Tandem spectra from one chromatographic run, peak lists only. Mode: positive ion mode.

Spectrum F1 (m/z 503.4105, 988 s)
Mass | relative abundance
109.1033 | 17
210.9892 | 14
233.1220 | 16
241.0186 | 20
345.2271 | 100
345.7288 | 97
346.2239 | 54
346.7259 | 19
347.2153 | 15
391.1974 | 13

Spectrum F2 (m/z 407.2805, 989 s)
Mass | relative abundance
197.0986 | 6
239.1531 | 8
309.2024 | 19
310.2029 | 7
339.2466 | 100
340.2559 | 20
341.2545 | 10
388.1748 | 6
389.2892 | 7
405.2629 | 22

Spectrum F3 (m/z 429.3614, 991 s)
Mass | relative abundance
63.0097 | 86
173.0732 | 79
199.1635 | 82
208.9886 | 77
231.0244 | 79
247.9084 | 95
264.0795 | 80
355.1818 | 80
385.2399 | 100
411.2874 | 80

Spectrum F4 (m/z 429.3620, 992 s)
Mass | relative abundance
105.0671 | 39
141.1632 | 42
156.0404 | 45
177.9196 | 38
217.1347 | 49
226.1206 | 38
226.9505 | 100
316.2323 | 43
377.2400 | 43
417.0686 | 38

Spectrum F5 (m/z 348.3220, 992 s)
Mass | relative abundance
73.9074 | 68
183.8376 | 79
202.2062 | 66
211.0862 | 71
217.9772 | 100
229.1143 | 66
234.1149 | 74
288.7215 | 76
309.2110 | 69
343.7797 | 75

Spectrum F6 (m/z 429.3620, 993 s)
Mass | relative abundance
122.9504 | 27
140.0727 | 28
195.0677 | 28
226.9497 | 100
252.0784 | 27
255.0670 | 27
274.0927 | 31
308.1360 | 32
359.7697 | 27
415.0425 | 34

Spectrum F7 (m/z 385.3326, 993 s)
Mass | relative abundance
115.0339 | 45
175.0903 | 48
179.1374 | 50
193.1682 | 54
205.1971 | 43
241.1711 | 45
322.0130 | 39
329.2676 | 100
332.0325 | 39
383.2767 | 99

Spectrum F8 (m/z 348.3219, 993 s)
Mass | relative abundance
151.0367 | 74
154.9656 | 71
272.9899 | 96
279.2835 | 72
286.2141 | 84
289.1374 | 78
311.2509 | 100
330.8224 | 72
333.0414 | 93
343.0565 | 74

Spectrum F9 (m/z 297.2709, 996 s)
Mass | relative abundance
207.9543 | 96
225.0022 | 84
237.1664 | 89
257.1527 | 95
279.2564 | 86
281.7563 | 95
285.9814 | 84
286.2540 | 95
293.7168 | 93
295.2024 | 100

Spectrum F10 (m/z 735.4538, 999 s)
Mass | relative abundance
135.1258 | 51
194.0764 | 54
226.9501 | 83
405.1399 | 55
410.1467 | 58
468.8091 | 54
663.3268 | 58
674.4092 | 52
691.3630 | 100
731.7337 | 52

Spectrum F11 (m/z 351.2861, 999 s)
Mass | relative abundance
101.0805 | 8
185.0238 | 9
219.1685 | 7
285.1812 | 8
286.8136 | 8
334.3123 | 8
336.2962 | 7
348.2847 | 8
349.1209 | 8
349.1835 | 100

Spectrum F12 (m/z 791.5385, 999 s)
Mass | relative abundance
391.2099 | 100
392.2033 | 45
409.2385 | 83
423.2350 | 59
462.9926 | 50
509.2877 | 45
565.0694 | 47
603.4045 | 44
607.3382 | 62
748.7796 | 46

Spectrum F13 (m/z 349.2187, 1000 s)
Mass | relative abundance
121.1035 | 74
128.9537 | 81
158.9648 | 61
212.0583 | 98
222.0771 | 81
293.2224 | 61
305.2613 | 74
331.1404 | 63
331.1911 | 77
347.2525 | 100

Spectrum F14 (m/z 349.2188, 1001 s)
Mass | relative abundance
73.0678 | 91
165.1131 | 74
177.8978 | 91
189.9861 | 70
200.8861 | 76
211.2012 | 73
215.0042 | 79
241.0283 | 74
308.8741 | 71
347.1781 | 100

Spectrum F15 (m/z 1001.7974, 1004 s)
Mass | relative abundance
285.1769 | 9
297.1953 | 10
337.1059 | 9
371.1581 | 17
501.5768 | 11
559.0847 | 11
668.4267 | 10
685.4327 | 100
686.4342 | 66
687.4418 | 19

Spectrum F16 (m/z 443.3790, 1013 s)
Mass | relative abundance
157.1131 | 34
166.0861 | 34
226.9494 | 57
247.1660 | 36
265.9681 | 36
308.8913 | 34
313.2439 | 35
406.9916 | 37
411.7593 | 42
441.2983 | 100

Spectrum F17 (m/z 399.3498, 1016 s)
Mass | relative abundance
58.9401 | 55
106.9436 | 60
128.9783 | 58
283.2644 | 55
293.2492 | 54
322.3369 | 60
358.1734 | 61
381.2907 | 55
397.2816 | 53
397.3334 | 100

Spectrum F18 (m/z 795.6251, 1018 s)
Mass | relative abundance
110.8774 | 91
203.1320 | 85
217.0959 | 83
397.3177 | 83
431.2447 | 77
551.3477 | 100
631.5614 | 79
761.4279 | 79
781.4102 | 85
793.3556 | 87

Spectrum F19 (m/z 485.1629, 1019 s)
Mass | relative abundance
199.2391 | 42
206.1383 | 41
232.8762 | 42
388.7790 | 45
449.2710 | 47
451.2263 | 49
481.8099 | 61
482.2760 | 43
482.4299 | 100
483.5694 | 48

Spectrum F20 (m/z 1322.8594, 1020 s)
Mass | relative abundance
172.0925 | 72
216.9958 | 74
274.1805 | 75
315.1862 | 81
343.2137 | 100
655.3223 | 79
660.4935 | 74
1123.5526 | 81
1210.7313 | 81
1218.1803 | 85

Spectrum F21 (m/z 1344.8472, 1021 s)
Mass | relative abundance
234.0681 | 47
339.2358 | 49
441.2160 | 54
566.2224 | 52
604.3022 | 49
681.3504 | 48
686.4173 | 57
936.4383 | 49
1339.6862 | 100
1342.7009 | 53

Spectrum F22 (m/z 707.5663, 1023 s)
Mass | relative abundance
200.8886 | 7
224.8823 | 10
282.9965 | 9
365.2666 | 100
366.2689 | 39
375.3311 | 8
641.1094 | 7
644.9702 | 8
683.4873 | 7
705.4890 | 15

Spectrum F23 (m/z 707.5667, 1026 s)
Mass | relative abundance
158.9647 | 2
226.9534 | 4
289.7529 | 2
310.7272 | 2
365.2661 | 100
366.2694 | 16
367.2701 | 5
672.8611 | 2
673.3491 | 2
704.5792 | 2

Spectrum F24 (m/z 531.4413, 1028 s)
Mass | relative abundance
113.0526 | 60
251.2376 | 66
281.1247 | 67
311.1304 | 61
365.2666 | 100
366.2763 | 58
369.9525 | 69
393.0087 | 70
512.1781 | 81
529.3693 | 61

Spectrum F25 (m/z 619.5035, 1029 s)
Mass | relative abundance
177.1207 | 56
255.1487 | 69
273.1814 | 100
308.0349 | 56
367.2740 | 68
564.5239 | 70
599.5126 | 60
611.2305 | 64
616.2992 | 60
617.4075 | 56

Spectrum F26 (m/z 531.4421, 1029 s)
Mass | relative abundance
293.2151 | 100
312.0896 | 95
336.2769 | 93
341.1852 | 96
365.2933 | 77
487.3184 | 71
492.9936 | 77
513.2418 | 75
528.3751 | 75
529.4691 | 75

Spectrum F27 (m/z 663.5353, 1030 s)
Mass | relative abundance
174.0906 | 24
271.2263 | 52
320.8633 | 30
469.3300 | 25
495.2632 | 28
496.2679 | 35
521.4539 | 100
522.4529 | 47
660.5198 | 24
661.5027 | 24

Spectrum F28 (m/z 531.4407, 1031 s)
Mass | relative abundance
157.0659 | 70
166.0915 | 100
244.9684 | 77
267.3367 | 65
344.8016 | 79
397.1908 | 56
457.1393 | 58
491.8327 | 82
529.2271 | 58
529.4468 | 61

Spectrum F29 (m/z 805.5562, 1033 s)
Mass | relative abundance
210.9959 | 52
248.0307 | 79
266.0362 | 75
405.2338 | 54
409.7834 | 54
423.2332 | 100
430.9184 | 50
441.2879 | 49
607.3470 | 91
776.1784 | 51

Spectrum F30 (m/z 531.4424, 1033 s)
Mass | relative abundance
107.0508 | 100
127.0465 | 81
173.0730 | 74
284.2639 | 72
359.0972 | 97
364.8565 | 71
445.2938 | 71
475.3509 | 69
475.3900 | 69
529.3351 | 72

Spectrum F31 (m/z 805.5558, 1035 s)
Mass | relative abundance
168.1112 | 17
239.1231 | 19
405.2300 | 54
423.2345 | 100
424.2334 | 39
589.3406 | 25
608.3587 | 28
621.3696 | 52
802.5294 | 40
803.5297 | 27

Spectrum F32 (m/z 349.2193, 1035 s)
Mass | relative abundance
110.0575 | 98
121.1057 | 87
187.2121 | 85
210.1643 | 70
256.1644 | 92
258.1176 | 68
279.1401 | 100
309.1985 | 70
329.3213 | 90
347.1636 | 83

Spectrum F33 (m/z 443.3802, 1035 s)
Mass | relative abundance
158.9630 | 63
159.1305 | 63
320.6568 | 54
341.7045 | 57
374.2878 | 57
377.2739 | 52
393.1399 | 56
399.1927 | 93
413.1304 | 67
441.2980 | 100

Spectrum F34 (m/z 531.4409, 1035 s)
Mass | relative abundance
109.0991 | 74
151.1172 | 100
158.1053 | 80
271.0824 | 68
358.0385 | 77
377.2701 | 74
393.1912 | 67
420.3623 | 82
436.9009 | 95
514.0728 | 80

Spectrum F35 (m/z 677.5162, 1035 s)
Mass | relative abundance
135.1327 | 55
141.0990 | 56
190.9394 | 62
299.2525 | 100
362.9281 | 65
535.4750 | 70
537.4879 | 99
578.3550 | 61
674.4861 | 62
675.4272 | 56

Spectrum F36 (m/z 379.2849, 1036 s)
Mass | relative abundance
128.0648 | 71
158.1086 | 66
163.1118 | 100
178.1476 | 50
195.1192 | 87
199.1130 | 59
319.2151 | 49
359.2068 | 49
370.4472 | 59
377.2676 | 98

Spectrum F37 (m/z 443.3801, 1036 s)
Mass | relative abundance
173.0771 | 76
244.1220 | 71
321.1487 | 68
322.9953 | 63
379.2324 | 70
389.7062 | 62
399.2097 | 59
400.2072 | 57
421.1133 | 58
441.2829 | 100

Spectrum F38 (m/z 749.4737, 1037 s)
Mass | relative abundance
353.2694 | 41
506.2528 | 66
520.2581 | 41
606.3036 | 51
607.3030 | 67
677.3367 | 100
678.3486 | 64
691.3438 | 54
705.3652 | 51
706.3767 | 47

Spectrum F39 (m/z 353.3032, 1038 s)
Mass | relative abundance
99.0179 | 100
109.1032 | 82
137.9534 | 85
156.1343 | 96
275.8807 | 82
313.7939 | 91
315.1739 | 82
323.0022 | 78
347.8088 | 93
351.2603 | 87

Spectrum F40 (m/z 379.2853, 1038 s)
Mass | relative abundance
195.1205 | 51
225.1244 | 63
234.1994 | 60
236.1374 | 57
240.9325 | 53
309.0805 | 67
319.2289 | 54
325.7766 | 54
371.0830 | 63
377.2608 | 100

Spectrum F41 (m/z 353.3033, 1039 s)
Mass | relative abundance
105.9969 | 100
109.0948 | 83
135.9550 | 83
157.1481 | 91
240.1268 | 84
271.9313 | 87
281.1116 | 84
298.1845 | 91
323.0736 | 84
342.8675 | 83

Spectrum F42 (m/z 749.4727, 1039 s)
Mass | relative abundance
353.2661 | 73
379.1842 | 57
393.1945 | 30
421.2595 | 34
506.2419 | 31
606.3074 | 33
650.3249 | 39
677.3314 | 100
705.3659 | 78
706.3847 | 29

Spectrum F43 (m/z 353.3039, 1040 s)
Mass | relative abundance
96.0424 | 72
118.1345 | 66
150.0060 | 59
200.1112 | 63
213.0304 | 60
222.0445 | 62
241.0687 | 100
345.2231 | 74
351.1561 | 64
351.1860 | 71

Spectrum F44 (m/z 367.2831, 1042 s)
Mass | relative abundance
195.0703 | 29
242.1207 | 26
299.1996 | 69
300.2028 | 34
309.2001 | 37
311.1499 | 30
350.3120 | 30
359.1996 | 30
365.1429 | 27
365.2667 | 100

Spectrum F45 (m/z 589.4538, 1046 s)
Mass | relative abundance
226.9498 | 74
251.0836 | 69
255.9413 | 71
281.2054 | 100
367.2860 | 82
430.9350 | 69
515.5493 | 73
543.4106 | 69
587.3333 | 69
587.3963 | 89

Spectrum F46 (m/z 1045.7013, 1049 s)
Mass | relative abundance
209.1126 | 7
355.2798 | 8
367.1833 | 5
682.3441 | 6
781.4213 | 100
781.5143 | 5
782.4241 | 43
783.4198 | 7
784.4295 | 8
1043.6792 | 5

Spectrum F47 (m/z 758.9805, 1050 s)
Mass | relative abundance
311.2561 | 59
339.2955 | 39
355.2826 | 100
356.2833 | 52
427.2621 | 44
592.4689 | 38
642.8055 | 41
708.8675 | 97
709.3668 | 45
756.9979 | 42

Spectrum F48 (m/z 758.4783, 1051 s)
Mass | relative abundance
235.1386 | 46
277.1153 | 51
311.2582 | 74
355.2867 | 100
356.2831 | 73
372.2190 | 67
575.5046 | 64
576.4927 | 47
673.3595 | 53
747.3730 | 53

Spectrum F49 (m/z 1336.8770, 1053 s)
Mass | relative abundance
260.1064 | 64
351.1383 | 66
528.0320 | 100
571.4536 | 66
778.2357 | 66
905.9470 | 93
946.4595 | 70
960.1010 | 72
1171.2535 | 67
1307.2625 | 79

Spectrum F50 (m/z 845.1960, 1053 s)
Mass | relative abundance
167.1497 | 72
208.1146 | 67
300.1948 | 68
326.9879 | 58
435.1866 | 60
441.3290 | 64
515.2577 | 64
518.2315 | 58
588.3135 | 72
842.6710 | 100

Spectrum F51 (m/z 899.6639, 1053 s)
Mass | relative abundance
129.9883 | 41
181.0544 | 36
282.9999 | 42
536.6417 | 39
624.3391 | 35
627.0323 | 33
645.3598 | 100
657.3439 | 58
658.3499 | 36
760.4716 | 33

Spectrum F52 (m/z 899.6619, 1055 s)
Mass | relative abundance
68.8866 | 28
107.0899 | 34
226.9535 | 44
239.9329 | 32
430.9079 | 34
500.1659 | 29
645.3427 | 100
646.3409 | 36
657.3491 | 29
897.5620 | 33

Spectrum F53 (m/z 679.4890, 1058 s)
Mass | relative abundance
353.2670 | 100
354.2697 | 10
535.4650 | 1
677.3981 | 2

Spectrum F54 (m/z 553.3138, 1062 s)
Mass | relative abundance
261.2219 | 13
261.2637 | 12
285.2453 | 13
287.1951 | 96
288.2022 | 27
299.2586 | 100
299.3046 | 13
300.2579 | 22
445.5376 | 12
551.4036 | 63

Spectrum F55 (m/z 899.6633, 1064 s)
Mass | relative abundance
299.2557 | 33
347.1006 | 26
391.2007 | 24
645.3473 | 100
646.3503 | 27
647.3388 | 24
657.3442 | 41
658.3374 | 30
671.3781 | 24
897.6149 | 32

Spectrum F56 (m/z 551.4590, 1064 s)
Mass | relative abundance
285.2419 | 13
287.1956 | 100
288.1968 | 32
299.2543 | 73
300.2612 | 7
353.2224 | 14
367.2402 | 18
368.2415 | 9
395.2238 | 8
419.1844 | 16

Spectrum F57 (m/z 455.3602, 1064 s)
Mass | relative abundance
50.0121 | 45
143.0704 | 46
164.1071 | 44
243.2297 | 100
305.2335 | 46
316.1112 | 47
397.6870 | 53
415.2041 | 42
437.3919 | 40
452.3171 | 48

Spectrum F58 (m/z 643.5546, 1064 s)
Mass | relative abundance
163.1118 | 5
246.7974 | 5
287.1945 | 100
288.1986 | 38
365.2598 | 5
376.2424 | 5
379.2821 | 11
380.2835 | 8
575.3402 | 6
640.4981 | 6

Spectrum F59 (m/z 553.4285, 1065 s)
Mass | relative abundance
209.1142 | 11
223.1279 | 18
287.1959 | 81
288.1910 | 12
299.2583 | 95
300.2586 | 28
353.2292 | 12
367.2454 | 27
410.2565 | 11
551.4014 | 100

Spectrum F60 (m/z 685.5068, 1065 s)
Mass | relative abundance
249.1136 | 4
287.1961 | 9
353.2665 | 100
354.2697 | 39
355.2734 | 5
433.2606 | 4
619.3879 | 5
683.4181 | 4
683.5960 | 4
683.6367 | 4

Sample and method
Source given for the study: Microbial and fungal isolates from lichen
Acquired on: maXis
Material: agar culture extract
Study: Lichen isolates
Repository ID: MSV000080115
